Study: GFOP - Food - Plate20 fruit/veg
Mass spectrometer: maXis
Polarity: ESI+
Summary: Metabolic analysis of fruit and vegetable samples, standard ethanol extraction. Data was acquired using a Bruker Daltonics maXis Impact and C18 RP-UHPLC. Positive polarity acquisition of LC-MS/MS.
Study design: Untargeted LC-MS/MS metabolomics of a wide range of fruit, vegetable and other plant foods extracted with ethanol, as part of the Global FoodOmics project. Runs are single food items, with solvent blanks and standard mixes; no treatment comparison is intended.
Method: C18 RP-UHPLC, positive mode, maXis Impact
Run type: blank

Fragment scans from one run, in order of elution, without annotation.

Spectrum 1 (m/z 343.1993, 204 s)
S (over 50%) | 202.109
M (15 to 50%) | 143.095, 145.050
W (up to 15%) | 84.081, 95.087, 99.046, 102.093, 115.066, 123.117, 140.145, 156.104, 162.079, 163.081, 184.142, 203.110, 228.123, 243.147, 245.151, 324.217

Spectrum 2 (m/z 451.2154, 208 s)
S (over 50%) | 451.214
W (up to 15%) | 239.089, 275.116

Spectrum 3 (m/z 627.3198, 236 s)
S (over 50%) | 627.319
M (15 to 50%) | 624.035
W (up to 15%) | 133.086, 569.316, 625.035

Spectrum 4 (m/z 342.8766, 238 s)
S (over 50%) | 145.051, 202.106, 216.125
M (15 to 50%) | 99.043, 123.117, 143.095, 159.066, 215.112, 246.135, 340.681

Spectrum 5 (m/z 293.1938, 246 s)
S (over 50%) | 230.107, 248.117
M (15 to 50%) | 72.081, 212.097
W (up to 15%) | 115.008, 138.128, 156.143, 157.054, 171.070, 175.066, 189.079, 193.076, 193.123, 194.085, 202.127, 207.090, 211.128, 213.097, 220.132, 230.059, 231.110, 239.109, 249.123, 252.109, 257.118, 266.130, 275.128

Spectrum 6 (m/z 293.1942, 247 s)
S (over 50%) | 230.107, 248.117
M (15 to 50%) | 72.082, 212.097
W (up to 15%) | 133.019, 138.127, 156.138, 157.054, 158.053, 175.066, 189.080, 193.074, 193.123, 194.086, 202.126, 207.091, 211.128, 213.096, 220.133, 231.110, 232.107, 239.108, 249.120, 250.125, 257.117, 258.120, 275.128

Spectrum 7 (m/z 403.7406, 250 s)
S (over 50%) | 89.061, 133.087, 177.113
M (15 to 50%) | 87.049, 102.069, 124.079, 144.076, 166.093, 196.086, 233.068, 251.080, 347.171, 381.197
W (up to 15%) | 73.027, 102.090, 218.100, 221.139, 240.115, 265.164, 359.183, 391.191

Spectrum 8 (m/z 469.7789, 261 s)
S (over 50%) | 89.060, 133.086, 385.049
M (15 to 50%) | 144.079, 177.113, 367.038
W (up to 15%) | 117.091, 155.099, 221.139, 258.177, 370.023, 447.235

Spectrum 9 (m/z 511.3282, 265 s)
S (over 50%) | 89.062, 133.087
M (15 to 50%) | 144.080, 177.113, 221.140, 509.279
W (up to 15%) | 102.069, 124.078, 155.105, 166.092, 175.098, 218.099, 283.174, 491.270, 508.282, 509.777

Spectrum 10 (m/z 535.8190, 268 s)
S (over 50%) | 133.087
M (15 to 50%) | 89.061, 102.069, 144.079, 166.090, 177.112
W (up to 15%) | 87.045, 131.068, 178.114, 221.137

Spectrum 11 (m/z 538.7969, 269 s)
S (over 50%) | 538.798
M (15 to 50%) | 89.060, 133.088
W (up to 15%) | 102.073, 177.115

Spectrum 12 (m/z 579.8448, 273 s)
S (over 50%) | 89.060, 133.086, 144.080, 166.088, 177.114
M (15 to 50%) | 124.086, 221.145

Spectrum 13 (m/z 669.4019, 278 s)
S (over 50%) | 622.029, 669.402
W (up to 15%) | 177.113, 540.005, 623.034, 624.035, 667.369

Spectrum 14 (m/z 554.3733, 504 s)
S (over 50%) | 554.370
W (up to 15%) | 447.297

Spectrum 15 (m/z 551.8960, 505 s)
S (over 50%) | 389.252, 447.299

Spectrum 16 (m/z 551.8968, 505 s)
S (over 50%) | 331.208, 447.297

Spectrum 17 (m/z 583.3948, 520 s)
S (over 50%) | 583.392
W (up to 15%) | 505.344

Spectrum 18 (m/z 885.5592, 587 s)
S (over 50%) | 607.256
M (15 to 50%) | 184.073, 608.261
W (up to 15%) | 185.079, 547.237, 548.232, 549.241, 579.264, 606.249, 607.117, 609.263, 857.560, 858.560, 881.756, 882.685, 883.704, 885.556

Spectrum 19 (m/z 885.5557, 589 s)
S (over 50%) | 607.257
M (15 to 50%) | 184.073, 608.259
W (up to 15%) | 185.077, 547.235, 548.237, 579.266, 580.264, 603.531, 606.247, 609.258, 857.560, 858.548, 882.699, 883.701, 885.552

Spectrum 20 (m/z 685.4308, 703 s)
S (over 50%) | 685.436
W (up to 15%) | 683.427

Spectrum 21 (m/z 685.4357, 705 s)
S (over 50%) | 685.436
W (up to 15%) | 683.423

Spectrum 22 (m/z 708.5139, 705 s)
S (over 50%) | 495.267, 551.329, 607.392, 608.396, 663.455
M (15 to 50%) | 496.268, 552.332, 664.457
W (up to 15%) | 439.205, 440.202, 497.272, 553.345, 607.458, 609.386, 665.457

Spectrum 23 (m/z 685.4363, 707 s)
S (over 50%) | 685.436

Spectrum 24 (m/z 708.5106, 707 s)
S (over 50%) | 495.267, 551.330, 607.393, 663.455
M (15 to 50%) | 496.270, 552.333, 608.397, 664.457
W (up to 15%) | 439.202, 440.205, 497.272, 551.186, 553.340, 609.403, 610.393, 665.461, 686.117, 686.461, 705.447, 708.509

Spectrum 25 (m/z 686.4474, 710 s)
S (over 50%) | 686.448
W (up to 15%) | 452.290, 684.442

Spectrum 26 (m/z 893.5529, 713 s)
S (over 50%) | 539.243
M (15 to 50%) | 540.247, 615.257, 893.551
W (up to 15%) | 541.245, 570.269, 583.233, 614.247, 616.257

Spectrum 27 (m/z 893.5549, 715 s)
S (over 50%) | 539.243
M (15 to 50%) | 540.245, 615.259, 893.555
W (up to 15%) | 538.235, 541.250, 583.231, 614.253, 616.260, 617.266

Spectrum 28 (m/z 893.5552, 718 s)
S (over 50%) | 539.243
M (15 to 50%) | 540.245, 615.257, 893.555
W (up to 15%) | 541.247, 583.231, 614.252, 616.261, 617.262

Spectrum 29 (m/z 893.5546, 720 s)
S (over 50%) | 539.241
M (15 to 50%) | 540.244, 615.256, 893.554
W (up to 15%) | 541.245, 583.232, 614.250, 616.259, 617.260

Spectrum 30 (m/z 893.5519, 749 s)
S (over 50%) | 539.243, 615.256, 893.555
M (15 to 50%) | 540.247, 616.263
W (up to 15%) | 539.174, 541.205, 541.254, 583.234, 584.220, 614.255

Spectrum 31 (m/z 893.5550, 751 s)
S (over 50%) | 539.242, 893.554
M (15 to 50%) | 540.246, 615.257, 616.260
W (up to 15%) | 541.250, 542.246, 583.230, 584.234, 614.248, 617.265
